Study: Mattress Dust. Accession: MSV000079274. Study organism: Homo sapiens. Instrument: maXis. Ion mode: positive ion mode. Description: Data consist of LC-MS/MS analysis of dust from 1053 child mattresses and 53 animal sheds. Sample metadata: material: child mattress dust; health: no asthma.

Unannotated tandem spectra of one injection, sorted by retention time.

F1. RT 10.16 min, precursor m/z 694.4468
>30%: 691.495; 692.502; 694.447
10-30%: 691.362
<10%: 283.260; 692.369

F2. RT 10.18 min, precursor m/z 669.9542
>30%: 133.086; 144.077; 177.110; 283.260
10-30%: 166.085; 284.264; 589.428

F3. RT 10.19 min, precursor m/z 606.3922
>30%: 603.443; 604.446; 606.394
<10%: 144.076

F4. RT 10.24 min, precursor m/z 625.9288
>30%: 177.110; 255.228; 283.261
10-30%: 133.085; 166.089; 256.237; 279.228; 284.264; 307.260; 311.295; 377.215; 421.236
<10%: 117.092; 122.064; 144.073; 221.140; 285.264; 325.268

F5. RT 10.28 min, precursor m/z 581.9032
>30%: 133.086; 144.077; 166.089; 177.111; 283.261; 333.184; 377.213
10-30%: 175.096; 200.133; 221.141; 282.277; 311.293; 421.240

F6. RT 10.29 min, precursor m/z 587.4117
>30%: 584.381; 584.884; 585.384; 587.411
10-30%: 585.885
<10%: 311.293

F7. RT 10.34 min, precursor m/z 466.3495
>30%: 283.262
10-30%: 284.265; 466.351
<10%: 133.085

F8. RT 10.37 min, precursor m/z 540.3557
>30%: 497.277; 540.354
10-30%: 479.348; 480.345; 498.281
<10%: 144.076; 177.113; 441.208

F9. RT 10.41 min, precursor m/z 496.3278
>30%: 309.277; 496.328
10-30%: 310.278; 494.491
<10%: 144.070; 177.112; 333.189; 377.214; 441.213

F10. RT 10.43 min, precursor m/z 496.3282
>30%: 309.278; 310.279; 494.492; 496.329
<10%: 133.086; 144.072; 177.111; 186.221; 311.287; 333.184; 493.360

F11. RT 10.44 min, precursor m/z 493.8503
>30%: 309.278
10-30%: 310.281
<10%: 307.104; 363.168; 419.228

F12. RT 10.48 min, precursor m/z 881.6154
>30%: 881.615
<10%: 133.085; 177.110; 519.253; 878.659; 879.595

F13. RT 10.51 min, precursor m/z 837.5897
>30%: 837.590
<10%: 177.108; 835.581

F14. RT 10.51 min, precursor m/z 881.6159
>30%: 881.614
<10%: 879.597

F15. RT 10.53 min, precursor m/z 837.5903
>30%: 837.590
<10%: 133.086; 184.076; 835.584

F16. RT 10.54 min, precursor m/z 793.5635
>30%: 793.564
<10%: 184.075; 791.534

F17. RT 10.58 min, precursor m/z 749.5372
>30%: 749.537
<10%: 133.088; 747.515

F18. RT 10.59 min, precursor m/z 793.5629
>30%: 793.565
<10%: 184.073; 791.544

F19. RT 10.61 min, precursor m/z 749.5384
>30%: 749.539
<10%: 184.075; 747.521

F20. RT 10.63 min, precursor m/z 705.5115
>30%: 705.512
<10%: 283.262; 307.258; 309.277; 310.277; 311.295; 321.241; 324.258; 325.273; 703.493

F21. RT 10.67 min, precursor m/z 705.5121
>30%: 705.513
10-30%: 309.279
<10%: 307.260; 310.281; 325.273; 703.494

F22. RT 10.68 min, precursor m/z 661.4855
>30%: 661.486
<10%: 659.467

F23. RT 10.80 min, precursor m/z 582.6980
>30%: 227.199; 255.231; 283.261
10-30%: 256.232; 311.294; 582.694
<10%: 144.076; 166.087; 199.167; 228.201; 284.266

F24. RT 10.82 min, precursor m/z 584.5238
>30%: 227.199; 255.229; 283.260; 584.524
10-30%: 199.169; 228.203; 256.234; 284.263; 311.295
<10%: 312.298

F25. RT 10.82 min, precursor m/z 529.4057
>30%: 529.405
<10%: 527.352

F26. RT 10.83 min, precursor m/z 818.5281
>30%: 818.526
<10%: 133.086; 144.077; 166.088; 177.113; 188.098; 281.238; 377.215

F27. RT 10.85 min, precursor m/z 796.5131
>30%: 796.513
<10%: 133.086; 144.076; 166.087; 177.110; 188.104; 232.125; 331.171; 377.215; 421.238; 794.507

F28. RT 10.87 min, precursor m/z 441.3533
>30%: 441.353
10-30%: 439.502
<10%: 311.288; 438.498

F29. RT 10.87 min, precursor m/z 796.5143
>30%: 796.515
10-30%: 133.086
<10%: 144.075; 177.110; 188.096; 221.137; 311.291

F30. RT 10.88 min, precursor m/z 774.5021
>30%: 774.500
<10%: 97.102; 133.084; 144.076; 166.090; 177.110; 184.073; 188.101; 210.116; 221.138; 232.124; 331.170; 333.190; 377.211; 419.219; 471.324
